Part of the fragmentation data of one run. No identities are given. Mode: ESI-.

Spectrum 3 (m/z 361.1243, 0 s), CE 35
```text
61.9878=100
164.9949=4
223.0784=5
225.7726=5
348.8182=5
```

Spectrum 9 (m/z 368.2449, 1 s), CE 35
```text
135.9125=19
143.8428=19
171.8515=18
199.0452=32
224.0760=46
296.0968=41
324.0920=100
```

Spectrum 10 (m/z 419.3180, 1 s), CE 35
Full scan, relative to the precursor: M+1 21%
```text
89.0238=100
99.8855=24
148.9558=48
216.9433=27
242.2877=27
357.2815=34
357.7272=24
```

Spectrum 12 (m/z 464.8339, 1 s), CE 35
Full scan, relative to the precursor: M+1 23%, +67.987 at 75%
```text
104.1357=16
125.9618=14
144.8382=16
232.9823=16
260.8721=100
328.8594=49
374.9511=16
396.8469=22
```

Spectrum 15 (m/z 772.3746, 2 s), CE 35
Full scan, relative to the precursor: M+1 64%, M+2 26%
```text
100.9330=100
108.0813=43
114.8571=42
115.9198=83
128.0720=40
158.9746=68
166.0406=59
193.0773=63
196.0152=62
237.2644=63
311.8646=60
393.4270=56
531.9030=63
560.0729=70
```

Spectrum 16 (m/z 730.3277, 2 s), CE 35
```text
100.8938=64
158.9757=100
208.0671=50
385.9641=51
426.8043=53
437.0062=48
462.2865=66
543.3740=55
543.6185=61
562.1162=63
594.3893=57
604.1618=49
684.4383=62
```

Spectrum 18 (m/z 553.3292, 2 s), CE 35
```text
100.9332=65
147.1775=53
158.9748=100
175.8327=55
203.1849=52
262.2128=53
293.0802=53
349.2209=56
```

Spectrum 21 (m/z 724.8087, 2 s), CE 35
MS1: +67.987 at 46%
```text
112.9858=62
134.8309=47
181.9922=47
248.9004=100
288.2328=46
316.8874=63
319.3016=41
344.9623=45
347.0493=43
349.9659=42
384.8753=53
395.1570=49
452.8636=56
706.4586=48
```

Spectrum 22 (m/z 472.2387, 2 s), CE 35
```text
68.8836=93
74.9568=93
158.1963=83
190.1815=76
261.7164=100
```

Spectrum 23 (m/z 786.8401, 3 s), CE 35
```text
114.8997=60
118.0530=55
131.9870=76
133.9032=69
170.0175=92
174.9555=100
189.9524=75
223.2840=89
304.9247=91
472.8082=100
```

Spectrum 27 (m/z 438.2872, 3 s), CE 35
```text
103.9424=22
118.6710=21
120.3632=23
173.4017=78
173.4108=100
182.2835=25
366.2690=28
```

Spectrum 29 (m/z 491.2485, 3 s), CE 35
```text
100.9330=100
115.9200=70
135.8808=9
153.8058=9
158.9747=77
281.2298=8
445.3528=10
458.2233=8
```

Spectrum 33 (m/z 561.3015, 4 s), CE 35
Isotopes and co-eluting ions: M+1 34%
```text
73.0952=42
112.9849=100
131.9516=41
172.8318=42
197.1388=52
239.9264=45
450.7738=48
518.3543=53
```

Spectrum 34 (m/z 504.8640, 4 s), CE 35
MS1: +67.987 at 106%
```text
125.8348=62
139.0207=66
171.0089=60
174.9549=100
417.4710=84
```

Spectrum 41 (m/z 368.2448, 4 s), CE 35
```text
133.1349=19
156.9979=20
199.0445=19
200.0687=18
224.0761=56
240.7374=18
268.0657=26
296.0968=51
324.0911=100
```

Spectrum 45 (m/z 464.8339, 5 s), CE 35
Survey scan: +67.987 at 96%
```text
90.0858=12
101.0418=12
146.9228=16
260.8719=100
328.8597=39
362.9621=14
365.3600=13
436.1999=13
```

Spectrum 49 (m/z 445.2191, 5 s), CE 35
```text
68.9952=40
77.0614=6
90.0652=9
104.9532=11
111.1344=7
112.9849=100
197.1186=8
218.2301=6
385.9391=7
432.1448=8
```

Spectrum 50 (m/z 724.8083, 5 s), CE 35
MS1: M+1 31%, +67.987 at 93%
```text
112.9856=74
132.8727=39
147.0455=48
167.0981=42
177.8306=45
241.8673=45
248.9012=85
314.3653=45
316.8868=100
452.8614=73
```

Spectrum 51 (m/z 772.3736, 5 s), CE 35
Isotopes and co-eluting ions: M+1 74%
```text
91.0144=42
94.0870=31
100.9329=75
115.0360=38
157.1427=54
158.9751=59
293.2498=66
296.0753=67
594.3812=100
620.4279=62
665.1884=63
```

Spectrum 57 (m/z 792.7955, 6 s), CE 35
```text
86.8866=38
89.9753=43
95.0861=48
112.9851=76
118.9159=57
135.0602=80
157.1066=83
164.8034=71
169.0634=74
179.8837=73
268.0320=90
316.8856=87
522.4766=100
```

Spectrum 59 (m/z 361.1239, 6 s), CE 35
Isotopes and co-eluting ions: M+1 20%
```text
61.9879=100
89.0240=5
103.4553=5
105.0001=4
149.6284=5
172.4954=6
173.4023=28
173.4118=18
180.2434=5
```

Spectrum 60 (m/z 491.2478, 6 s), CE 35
```text
95.9649=9
100.9330=100
101.1127=7
107.9744=9
114.9221=7
115.9200=48
158.9747=81
372.7411=8
455.2400=8
```

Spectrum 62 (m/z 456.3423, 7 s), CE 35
```text
67.6738=7
74.3421=9
102.7436=9
106.2286=8
109.2758=9
147.5227=8
173.4064=100
199.8760=11
392.2348=36
410.2447=28
```

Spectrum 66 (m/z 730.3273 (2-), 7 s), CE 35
```text
158.9745=20
173.4022=100
173.4118=59
245.7673=14
259.1812=15
392.4222=14
462.2851=23
481.0764=14
552.3340=23
557.4897=13
594.3813=28
684.4305=25
773.2626=14
1292.3759=16
```

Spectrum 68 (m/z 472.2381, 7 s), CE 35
```text
74.2111=13
75.9384=14
77.4678=12
79.7625=12
96.4552=14
98.4782=14
147.2885=16
147.2960=25
147.3061=23
147.3157=46
147.3251=24
147.3347=21
173.4057=100
409.1808=14
```

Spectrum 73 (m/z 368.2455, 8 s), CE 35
```text
64.9780=16
68.8865=19
74.9588=16
144.1632=16
147.1474=17
180.2241=15
199.0448=18
224.0757=55
296.0966=56
324.0920=100
```

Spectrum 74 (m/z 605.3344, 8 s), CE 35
```text
79.0305=21
100.9330=83
115.9201=71
125.0565=26
158.9747=100
168.1035=21
178.9304=25
415.4717=25
529.4177=22
```

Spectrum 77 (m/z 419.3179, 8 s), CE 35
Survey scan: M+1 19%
```text
89.0238=100
100.0987=19
115.9692=19
147.9100=16
148.9563=45
160.9601=18
281.0518=22
357.2812=34
```

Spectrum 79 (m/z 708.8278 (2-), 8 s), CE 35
```text
147.2899=27
147.2993=28
147.3080=74
147.3178=47
147.3272=40
173.4023=100
173.4119=61
175.0471=23
372.8140=27
409.8010=27
641.9171=28
699.2034=24
923.9417=30
1222.5051=25
```

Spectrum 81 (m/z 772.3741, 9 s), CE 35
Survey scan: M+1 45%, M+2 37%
```text
92.8797=48
100.9327=64
113.0263=53
117.0022=55
123.9242=55
134.0940=64
142.9559=63
158.9746=90
211.9734=73
218.7614=90
383.8996=78
676.9555=87
745.3144=100
```

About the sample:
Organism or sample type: Homo sapiens
Mass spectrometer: Obitrap ID-X Tribrid
Decomposition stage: Fresh
Clinical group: deceased body donor
Time: 2-10 days (fresh, pre-placement)
Material: tibial bone
Method: HILIC, negative ESI, metabolomics
Project: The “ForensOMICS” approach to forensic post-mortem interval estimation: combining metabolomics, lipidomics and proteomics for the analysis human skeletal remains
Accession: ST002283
